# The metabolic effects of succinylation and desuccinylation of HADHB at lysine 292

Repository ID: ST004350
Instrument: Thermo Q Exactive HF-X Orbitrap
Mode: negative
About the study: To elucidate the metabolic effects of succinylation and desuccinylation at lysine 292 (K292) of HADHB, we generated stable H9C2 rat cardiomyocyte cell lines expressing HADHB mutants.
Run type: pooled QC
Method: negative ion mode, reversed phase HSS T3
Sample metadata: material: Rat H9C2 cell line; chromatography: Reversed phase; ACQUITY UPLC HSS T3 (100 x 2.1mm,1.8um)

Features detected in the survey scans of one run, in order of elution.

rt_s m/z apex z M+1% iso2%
452 321.208 1.7e6 - - -
452 474.927 1.0e6 - - -
452 405.009 5.2e6 1 14 86
452 438.969 4.3e6 1 14 89
452 347.224 2.1e6 - - -
452 442.960 2.0e6 - - -
452 409.001 1.8e6 1 18 26
452 355.284 1.2e6 - - -
452 766.534 1.1e6 - - -
452 700.524 8.7e5 - - -
452 432.024 7.4e5 - - -
452 505.054 4.9e5 - - -
453 403.010 2.6e6 1 15 -
453 436.972 2.0e6 1 16 -
453 393.214 8.1e5 - - -
453 394.191 5.9e5 - - -
453 430.025 5.0e5 - - -
454 427.052 4.6e6 1 15 -
454 433.046 1.3e6 - - -
454 425.258 1.1e6 - - -
454 472.928 1.0e6 - - -
454 372.256 7.1e5 - - -
454 363.184 5.1e5 - - -
454 369.028 4.9e5 - - -
454 633.215 4.4e5 - - -
455 463.011 4.4e6 1 18 -
455 353.199 3.4e6 1 15 -
455 335.226 1.0e6 - - -
455 443.224 7.8e5 - - -
455 431.098 6.6e5 - - -
455 389.218 5.9e5 - - -
455 373.241 4.6e5 - - -
455 291.232 3.2e6 1 19 -
455 439.307 1.1e6 - - -
455 325.238 9.3e5 - - -
455 446.376 9.2e5 - - -
455 384.259 9.1e5 - - -
455 376.251 8.4e5 - - -
455 649.268 7.0e5 - - -
455 441.966 6.6e5 - - -
